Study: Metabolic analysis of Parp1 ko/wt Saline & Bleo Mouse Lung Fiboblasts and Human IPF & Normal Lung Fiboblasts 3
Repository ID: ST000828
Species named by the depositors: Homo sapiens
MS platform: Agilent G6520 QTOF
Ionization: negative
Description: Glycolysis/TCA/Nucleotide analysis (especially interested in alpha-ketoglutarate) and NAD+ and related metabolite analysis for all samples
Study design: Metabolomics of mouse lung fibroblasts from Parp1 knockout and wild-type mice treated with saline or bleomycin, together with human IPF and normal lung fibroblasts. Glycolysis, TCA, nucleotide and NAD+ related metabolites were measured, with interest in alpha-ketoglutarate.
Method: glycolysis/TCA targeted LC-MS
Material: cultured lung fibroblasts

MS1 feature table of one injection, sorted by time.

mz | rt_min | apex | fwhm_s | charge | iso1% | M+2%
186.973 | 25.90 | 1.1e3 | 34 | - | - | -
177.039 | 25.90 | 7.1e2 | 20 | - | - | -
212.930 | 25.90 | 6.3e2 | 15 | - | - | -
143.107 | 25.90 | 5.0e2 | 7 | - | - | -
968.993 | 25.92 | 4.8e2 | 13 | - | - | -
958.242 | 25.94 | 6.6e2 | 9 | - | - | -
171.102 | 25.94 | 5.5e2 | 84 | - | - | -
432.933 | 25.94 | 5.5e2 | 24 | - | - | -
289.907 | 25.94 | 5.0e2 | 13 | - | - | -
276.932 | 25.97 | 1.2e3 | 64 | - | - | -
380.902 | 25.97 | 6.8e2 | 22 | - | - | -
241.216 | 25.97 | 5.1e2 | 16 | - | - | -
978.970 | 26.02 | 6.8e2 | 11 | - | - | -
121.031 | 26.02 | 5.2e2 | 15 | - | - | -
354.954 | 26.04 | 1.3e3 | 100 | - | - | -
313.907 | 26.04 | 1.1e3 | 46 | - | - | -
285.096 | 26.05 | 8.0e2 | 9 | - | - | -
176.981 | 26.05 | 7.8e2 | 12 | - | - | -
255.824 | 26.05 | 4.9e2 | 10 | - | - | -
338.986 | 26.07 | 5.4e2 | 7 | - | - | -
755.983 | 26.09 | 9.2e2 | 65 | - | - | -
324.947 | 26.09 | 8.6e2 | 8 | - | - | -
230.913 | 26.09 | 6.7e2 | 65 | - | - | -
208.073 | 26.09 | 6.3e2 | 5 | - | - | -
143.109 | 26.09 | 5.9e2 | 12 | - | - | -
152.936 | 26.09 | 5.9e2 | 52 | - | - | -
1034.991 | 26.09 | 5.8e2 | 17 | - | - | -
439.870 | 26.09 | 5.2e2 | 8 | - | - | -
709.941 | 26.09 | 5.1e2 | 54 | - | - | -
137.935 | 26.09 | 4.9e2 | 11 | - | - | -
285.101 | 26.10 | 1.0e3 | 48 | - | - | -
440.871 | 26.10 | 1.0e3 | 28 | - | - | -
364.888 | 26.10 | 9.3e2 | 32 | - | - | -
177.043 | 26.10 | 6.6e2 | 14 | - | - | -
116.966 | 26.12 | 8.4e2 | 31 | - | - | -
260.921 | 26.12 | 6.4e2 | 10 | - | - | -
311.910 | 26.14 | 1.1e3 | 79 | - | - | -
1063.020 | 26.15 | 8.5e2 | 137 | - | - | -
289.907 | 26.15 | 4.9e2 | 8 | - | - | -
263.051 | 26.15 | 4.9e2 | 9 | - | - | -
882.026 | 26.17 | 6.0e2 | 50 | - | - | -
432.932 | 26.20 | 6.2e2 | 42 | - | - | -
380.908 | 26.20 | 5.4e2 | 13 | - | - | -
370.869 | 26.20 | 4.9e2 | 12 | - | - | -
366.881 | 26.20 | 4.9e2 | 9 | - | - | -
260.917 | 26.22 | 6.5e2 | 6 | - | - | -
397.862 | 26.22 | 5.1e2 | 35 | - | - | -
274.881 | 26.24 | 4.9e2 | 27 | - | - | -
171.135 | 26.24 | 4.8e2 | 8 | - | - | -
191.020 | 26.25 | 9.4e2 | 71 | - | - | -
338.897 | 26.25 | 7.6e2 | 29 | - | - | -
176.042 | 26.25 | 7.2e2 | 7 | - | - | -
978.980 | 26.25 | 5.9e2 | 25 | - | - | -
1063.021 | 26.29 | 9.3e2 | 35 | - | - | -
263.053 | 26.29 | 5.3e2 | 9 | - | - | -
866.003 | 26.29 | 5.1e2 | 46 | - | - | -
989.020 | 26.29 | 4.8e2 | 14 | - | - | -
324.945 | 26.30 | 6.5e2 | 19 | - | - | -
882.017 | 26.30 | 5.0e2 | 14 | - | - | -
1005.970 | 26.32 | 9.8e2 | 59 | - | - | -
230.914 | 26.32 | 5.9e2 | 7 | - | - | -
177.038 | 26.32 | 5.0e2 | 16 | - | - | -
337.897 | 26.33 | 1.0e3 | 58 | - | - | -
272.881 | 26.33 | 1.0e3 | 33 | - | - | -
208.069 | 26.33 | 7.3e2 | 19 | - | - | -
1007.998 | 26.35 | 6.0e2 | 22 | - | - | -
260.920 | 26.37 | 7.9e2 | 17 | - | - | -
171.133 | 26.38 | 4.9e2 | 7 | - | - | -
474.843 | 26.42 | 7.7e2 | 6 | - | - | -
115.075 | 26.43 | 5.7e2 | 29 | - | - | -
518.850 | 26.43 | 5.3e2 | 13 | - | - | -
440.870 | 26.45 | 8.9e2 | 36 | - | - | -
208.073 | 26.45 | 6.5e2 | 14 | - | - | -
439.877 | 26.47 | 4.8e2 | 18 | - | - | -
487.288 | 26.48 | 5.0e2 | 35 | - | - | -
192.956 | 26.50 | 5.4e2 | 5 | - | - | -
256.235 | 26.52 | 6.1e2 | 8 | - | - | -
194.939 | 26.52 | 5.6e2 | 8 | - | - | -
274.876 | 26.53 | 6.3e2 | 21 | - | - | -
256.238 | 26.55 | 6.8e2 | 8 | - | - | -
487.283 | 26.57 | 5.4e2 | 8 | - | - | -
958.235 | 26.62 | 6.9e2 | 5 | - | - | -
289.908 | 26.62 | 4.8e2 | 4 | - | - | -
143.107 | 26.63 | 8.2e2 | 16 | - | - | -
177.043 | 26.63 | 5.3e2 | 15 | - | - | -
134.893 | 26.63 | 4.9e2 | 12 | - | - | -
191.016 | 26.65 | 7.9e2 | 12 | - | - | -
116.968 | 26.65 | 6.7e2 | 8 | - | - | -
96.969 | 26.67 | 9.5e2 | 89 | - | - | -
284.267 | 26.67 | 5.9e2 | 43 | - | - | -
1177.234 | 26.67 | 5.2e2 | 61 | - | - | -
329.920 | 26.68 | 7.4e2 | 43 | - | - | -
230.917 | 26.68 | 6.3e2 | 21 | - | - | -
255.822 | 26.73 | 5.6e2 | 37 | - | - | -
982.403 | 26.73 | 4.9e2 | 18 | - | - | -
285.099 | 26.75 | 1.2e3 | 20 | - | - | -
171.101 | 26.75 | 6.8e2 | 9 | - | - | -
299.007 | 26.75 | 5.0e2 | 12 | - | - | -
276.933 | 26.77 | 1.1e3 | 15 | - | - | -
186.974 | 26.77 | 7.0e2 | 13 | - | - | -
